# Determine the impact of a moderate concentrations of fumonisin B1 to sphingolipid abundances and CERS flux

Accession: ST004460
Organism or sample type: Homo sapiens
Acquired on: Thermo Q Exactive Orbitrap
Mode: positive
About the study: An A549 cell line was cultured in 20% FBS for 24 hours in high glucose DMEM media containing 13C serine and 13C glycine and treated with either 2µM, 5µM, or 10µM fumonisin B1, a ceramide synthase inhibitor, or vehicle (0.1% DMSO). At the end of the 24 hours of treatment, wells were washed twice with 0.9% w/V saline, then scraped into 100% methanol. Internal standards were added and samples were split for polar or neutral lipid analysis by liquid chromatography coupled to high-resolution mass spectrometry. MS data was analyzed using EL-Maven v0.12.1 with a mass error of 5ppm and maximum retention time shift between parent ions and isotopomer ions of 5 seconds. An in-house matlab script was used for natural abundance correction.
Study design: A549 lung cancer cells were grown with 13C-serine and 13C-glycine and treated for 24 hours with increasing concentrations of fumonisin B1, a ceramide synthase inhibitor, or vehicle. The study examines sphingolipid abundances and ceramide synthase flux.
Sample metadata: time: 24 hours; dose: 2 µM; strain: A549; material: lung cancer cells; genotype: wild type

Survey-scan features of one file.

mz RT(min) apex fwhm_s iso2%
732.554 12.20 1.1e7 6 -
596.566 12.20 3.5e6 5 -
858.599 12.20 2.5e6 7 -
653.551 12.20 2.1e6 6 -
591.535 12.21 2.9e6 5 11
809.654 12.21 2.2e6 8 -
744.591 12.24 7.9e7 6 -
829.648 12.24 3.5e7 5 15
766.573 12.24 4.8e6 6 -
851.630 12.24 2.2e6 5 -
702.544 12.25 8.6e7 6 14
1404.080 12.25 2.9e6 4 59
1736.612 12.26 1.3e7 4 21
575.541 12.26 7.2e6 4 9
561.524 12.26 6.3e6 5 7
332.321 12.26 2.2e6 4 -
860.296 12.26 2.6e8 4 6
877.322 12.26 1.3e8 5 6
882.278 12.26 2.2e7 4 5
862.632 12.26 1.6e7 7 16
1719.585 12.26 1.2e7 4 22
540.504 12.26 1.0e7 4 6
1741.568 12.26 7.2e6 4 26
898.252 12.26 3.2e6 5 -
580.496 12.26 2.8e6 4 -
568.297 12.26 2.3e6 430 -
920.354 12.27 1.1e7 5 9
746.606 12.28 2.2e8 6 12
764.640 12.28 1.0e7 5 17
768.589 12.29 1.6e7 6 -
758.570 12.29 6.8e6 7 -
732.591 12.29 2.4e6 7 -
1492.204 12.29 2.1e6 5 49
800.617 12.30 3.4e7 7 14
684.203 12.30 2.0e7 5 35
822.599 12.30 2.4e6 6 -
812.617 12.31 7.8e7 12 14
704.560 12.31 2.7e6 4 -
776.559 12.33 2.8e7 5 -
759.638 12.33 9.0e6 5 50
818.606 12.33 4.2e6 6 -
770.606 12.33 2.1e7 7 -
874.312 12.34 3.6e7 5 6
728.560 12.34 2.2e7 7 16
891.338 12.34 1.1e7 5 6
734.606 12.34 2.2e6 12 -
720.555 12.35 5.6e6 4 34
1347.884 12.35 3.2e6 5 45
721.507 12.35 2.4e6 6 -
762.601 12.36 1.9e8 6 12
1342.929 12.36 5.2e7 4 44
607.392 12.36 3.4e7 5 9
685.436 12.36 1.1e7 5 10
784.584 12.36 1.0e7 6 -
551.329 12.36 9.6e6 5 8
1325.901 12.36 2.0e6 4 55
2005.375 12.36 2.0e6 4 94
327.078 12.36 2.0e6 4 -
663.454 12.37 4.3e8 5 11
680.481 12.37 7.9e7 5 11
495.266 12.37 6.5e6 5 5
723.512 12.37 4.4e6 5 11
1425.048 12.37 2.9e6 4 53
439.203 12.37 2.7e6 5 -
794.606 12.38 2.1e7 6 -
820.622 12.38 5.2e6 10 -
794.710 12.39 3.0e7 5 12
611.540 12.39 7.7e6 5 12
787.661 12.39 6.5e6 8 -
1514.154 12.39 4.1e6 4 58
752.560 12.40 1.5e8 5 21
772.622 12.40 3.9e7 7 13
774.541 12.40 9.5e6 5 -
1504.112 12.40 7.4e6 4 68
888.648 12.40 5.7e6 6 20
785.654 12.41 1.5e7 9 -
838.633 12.42 2.1e7 11 15
581.600 12.42 1.2e7 4 9
599.611 12.43 6.6e6 4 9
1540.169 12.43 4.7e6 5 66
796.621 12.44 2.4e7 6 15
770.571 12.44 1.6e7 5 68
788.335 12.44 9.8e6 4 6
805.360 12.44 3.7e6 5 -
629.551 12.44 3.5e6 6 -
1451.065 12.44 2.7e6 5 39
1498.121 12.45 3.2e6 4 97
1550.210 12.45 2.1e6 6 46
1558.174 12.45 2.0e6 5 83
746.570 12.47 1.2e8 6 50
605.551 12.47 3.0e7 6 9
768.553 12.47 7.1e6 8 -
1492.133 12.47 5.4e6 5 -
826.632 12.47 2.8e6 15 -
788.617 12.48 5.8e8 7 14
810.599 12.48 3.0e7 8 -
1576.227 12.48 2.0e7 5 48
1534.179 12.48 1.2e7 5 88
826.573 12.48 2.5e6 8 -
778.576 12.49 9.8e6 7 21
796.585 12.51 5.4e6 6 51
758.606 12.51 2.8e6 12 -
716.559 12.53 3.3e6 6 -
811.669 12.53 3.8e7 7 50
770.559 12.53 2.1e6 5 -
822.638 12.54 4.6e6 6 -
776.618 12.54 4.1e6 7 14
833.651 12.54 3.0e6 7 50
549.488 12.54 2.9e6 8 7
584.525 12.54 2.0e6 7 -
772.586 12.56 1.5e7 7 25
631.566 12.57 2.5e6 8 -
814.633 12.58 9.7e7 8 15
760.622 12.58 4.1e6 7 -
836.615 12.59 1.0e7 8 -
922.787 12.60 1.0e7 20 22
848.771 12.60 5.9e6 35 19
977.317 12.60 1.1e7 4 7
864.649 12.60 8.5e6 14 16
960.290 12.61 1.3e7 4 7
982.272 12.61 2.4e6 4 7
754.575 12.62 1.5e7 6 20
803.665 12.62 5.8e6 6 83
773.654 12.62 3.1e6 6 27
799.670 12.68 1.2e7 7 56
704.560 12.68 4.3e6 5 20
782.652 12.68 2.3e6 5 75
831.687 12.69 3.5e6 12 -
798.638 12.70 4.1e6 7 -
890.665 12.74 4.5e6 10 16
748.623 12.76 1.6e7 7 12
565.567 12.77 1.5e7 5 7
802.633 12.77 9.5e6 8 12
587.549 12.77 2.0e6 6 -
829.680 12.78 6.4e6 12 -
770.605 12.78 2.1e6 6 -
758.223 12.79 2.0e7 5 56
522.598 12.79 4.3e6 6 7
730.576 12.80 2.9e7 6 16
589.556 12.80 2.0e6 6 7
840.649 12.81 1.1e7 13 16
772.623 12.81 1.6e7 6 -
780.591 12.81 8.2e6 6 23
794.605 12.81 2.1e6 8 -
603.573 12.83 1.8e7 5 8
332.321 12.83 3.7e6 5 -
316.290 12.83 2.4e6 5 -
568.536 12.84 1.8e7 5 7
608.528 12.84 8.7e6 5 7
828.649 12.88 3.4e6 7 -
798.602 12.88 2.9e6 5 55
774.638 12.89 2.4e7 6 12
817.680 12.90 2.4e6 5 99
809.652 12.91 7.5e6 5 88
812.690 12.91 2.1e6 5 -
787.670 12.92 6.0e7 6 90
756.591 12.93 2.0e6 13 -
866.664 12.94 6.8e6 9 -
790.633 12.96 8.6e6 6 12
813.686 12.97 1.9e8 7 94
822.741 12.97 3.9e7 7 13
835.667 12.97 2.1e7 8 91
844.723 12.97 4.0e6 7 18
848.653 12.97 2.0e6 10 -
609.631 13.01 2.5e7 5 9
627.642 13.01 1.5e7 5 9
649.624 13.02 5.5e6 5 9
586.541 13.03 5.2e6 5 9
591.496 13.03 2.7e6 5 8
551.504 13.04 7.4e6 5 7
774.602 13.06 4.3e6 7 41
824.653 13.07 2.7e6 7 15
816.649 13.09 2.1e7 8 13
838.631 13.09 2.9e6 8 -
612.557 13.16 1.1e7 6 8
839.701 13.16 3.3e6 7 85
577.520 13.17 1.1e7 6 9
617.512 13.17 6.3e6 5 9
339.290 13.17 2.0e6 6 -
791.692 13.18 6.0e6 7 9
790.690 13.19 2.8e6 7 -
842.664 13.21 1.2e7 8 13
782.607 13.22 2.8e6 6 20
817.708 13.25 1.6e7 6 11
801.686 13.25 1.5e7 7 89
833.703 13.25 1.3e7 7 10
898.787 13.25 4.0e6 24 20
823.667 13.25 2.0e6 7 87
655.604 13.28 2.1e7 6 10
831.698 13.28 1.7e7 7 -
638.576 13.28 9.2e6 6 9
660.559 13.28 8.7e6 6 -
850.674 13.28 6.6e6 7 -
620.567 13.28 5.8e6 5 9
828.694 13.29 1.5e7 6 96
810.683 13.29 1.0e7 5 92
648.630 13.29 3.2e6 5 86
852.681 13.30 6.0e6 6 18
851.677 13.31 3.7e6 6 -
832.242 13.32 1.4e7 5 65
827.701 13.32 4.1e6 7 -
603.535 13.32 2.7e6 7 7
892.681 13.36 2.4e6 8 -
948.803 13.41 6.4e6 26 22
868.680 13.41 4.3e6 13 -
758.607 13.43 2.6e6 7 14
593.599 13.46 9.8e6 6 7
846.758 13.49 2.6e6 16 -
812.699 13.50 3.9e6 5 -
834.681 13.50 2.6e6 5 -
814.705 13.51 5.2e6 5 -
836.687 13.51 3.3e6 5 -
796.694 13.51 2.5e6 5 11
332.321 13.52 5.2e6 5 -
369.352 13.52 5.0e6 17 -
568.535 13.52 2.3e6 13 7
631.604 13.53 2.6e7 5 9
596.567 13.53 2.3e7 5 8
841.802 13.53 2.3e7 15 16
636.559 13.53 1.4e7 5 7
344.321 13.53 5.1e6 5 -
642.619 13.53 2.0e6 15 -
686.575 13.54 4.8e6 5 10
681.619 13.55 1.2e7 5 11
664.593 13.55 5.1e6 5 10
508.546 13.55 3.8e6 5 6
802.670 13.57 3.0e6 7 -
815.701 13.61 9.1e7 7 110
837.683 13.61 1.6e7 7 105
786.743 13.64 1.5e7 11 -
540.504 13.64 3.4e6 12 -
790.695 13.65 3.8e6 12 -
785.740 13.69 3.0e7 12 -
843.723 13.69 8.4e6 8 11
841.716 13.69 7.4e6 8 -
787.746 13.69 4.2e6 10 -
619.652 13.69 2.1e6 5 10
637.663 13.70 4.1e7 5 9
677.655 13.70 1.4e7 6 9
636.657 13.70 3.0e6 5 -
655.673 13.71 2.8e7 5 9
852.802 13.71 4.4e6 23 17
654.667 13.71 2.2e6 6 -
632.626 13.72 6.6e6 6 7
650.636 13.72 4.1e6 6 10
648.630 13.72 2.8e6 6 -
630.619 13.73 4.2e6 5 -
672.618 13.75 2.3e6 6 9
614.573 13.76 5.8e6 6 7
579.535 13.77 6.9e6 5 7
619.528 13.77 3.8e6 5 8
874.787 13.80 4.5e6 50 18
376.396 13.80 2.8e6 12 -
844.680 13.81 6.5e6 11 12
906.261 13.89 9.0e6 5 75
870.696 13.92 8.6e6 10 16
640.589 13.92 4.0e6 7 9
645.544 13.92 2.6e6 6 9
605.551 13.93 3.3e6 7 8
819.724 13.95 3.9e6 8 9
650.637 14.01 5.0e6 6 4
648.630 14.01 2.6e6 6 -
668.647 14.01 2.1e6 5 9
690.629 14.01 2.0e6 6 8
831.724 14.04 2.4e6 8 12
829.717 14.04 2.0e6 8 -
896.712 14.05 2.0e6 16 17
924.803 14.06 6.8e6 24 20
920.713 14.13 2.3e6 8 18
376.396 14.20 3.5e6 17 4
675.679 14.21 2.5e6 16 11
369.352 14.35 9.6e6 19 4
668.635 14.35 7.3e6 19 11
673.590 14.35 5.5e6 18 -
536.577 14.39 2.9e6 6 8
634.641 14.48 1.5e7 6 8
672.627 14.48 3.3e6 6 -
843.732 14.48 2.0e6 8 -
652.652 14.49 1.0e7 6 8
632.635 14.49 7.8e6 6 -
674.633 14.49 6.6e6 6 9
650.645 14.49 5.2e6 6 -
845.739 14.49 2.6e6 8 13
1390.977 14.51 2.4e6 8 40
980.279 14.52 6.7e6 5 78
565.604 14.63 6.8e6 6 7
872.712 14.70 4.8e6 16 -
1416.993 14.72 3.2e6 8 41
867.819 14.73 1.6e7 16 -
872.773 14.74 2.3e6 16 -
869.825 14.77 3.1e6 15 -
647.460 14.78 5.0e6 6 10
898.727 14.79 5.1e6 11 17
878.818 14.93 9.6e6 29 19
880.719 14.94 3.4e6 10 21
1443.009 14.96 2.3e6 8 41
824.772 15.04 6.5e6 17 16
868.741 15.10 4.2e6 11 16
794.724 15.10 3.0e6 16 14
1419.009 15.25 6.9e6 10 -
1054.298 15.26 5.6e6 5 95
1421.015 15.26 2.8e6 10 8
893.834 15.28 1.5e7 16 19
1420.012 15.28 6.0e6 10 -
1423.964 15.28 3.2e6 10 -
947.881 15.48 2.7e6 21 21
951.821 15.51 2.9e6 27 -
1445.024 15.52 7.3e6 10 39
1449.979 15.52 3.2e6 10 41
950.818 15.55 4.4e6 27 -
820.740 15.59 3.3e6 35 -
874.727 15.59 2.0e6 12 -
894.756 15.63 9.7e6 14 19
968.771 15.63 3.5e6 12 -
900.743 15.79 3.1e6 13 -
1471.040 15.80 2.9e6 12 -
1472.043 15.82 2.4e6 12 18
850.787 15.91 1.9e7 23 18
924.802 15.91 4.7e6 17 -
855.742 15.91 2.8e6 22 -
1421.024 15.99 2.7e6 9 40
870.755 16.09 2.7e6 17 18
904.834 16.10 5.9e6 41 19
1128.317 16.14 4.7e6 7 106
994.787 16.17 3.7e6 12 25
920.771 16.18 6.3e6 31 -
714.619 16.25 1.6e7 12 15
369.352 16.25 8.2e6 13 4
1447.039 16.25 6.3e6 13 41
719.574 16.25 4.9e6 13 12
1451.994 16.25 2.7e6 14 -
540.504 16.37 3.5e6 13 7
976.834 16.38 1.9e6 35 -
813.771 16.39 3.6e7 13 16
818.726 16.40 5.4e6 12 -
846.755 16.43 2.8e6 46 -
1473.055 16.53 3.0e6 13 48
919.850 16.54 9.1e6 17 19
970.787 16.62 4.7e6 14 22
896.771 16.65 4.2e6 18 18
376.396 16.66 4.3e6 13 4
652.603 16.66 2.3e6 13 11
647.647 16.68 2.7e6 12 11
876.803 16.77 1.9e7 32 19
950.818 16.77 6.1e6 21 -
926.818 16.77 3.5e6 28 -
881.758 16.77 2.7e6 30 -
645.559 16.78 2.4e6 15 12
927.821 16.81 2.1e6 28 -
640.603 16.82 2.6e6 15 -
369.352 16.84 6.0e6 21 -
1423.040 16.88 2.4e6 8 39
690.619 16.95 4.0e6 14 12
997.806 17.21 2.0e6 15 10
1202.337 17.22 3.3e6 8 -
996.803 17.25 2.8e6 14 -
796.740 17.39 3.8e6 15 14
902.819 17.49 3.0e6 23 -
716.635 17.57 2.5e6 14 14
731.693 17.60 6.9e6 10 12
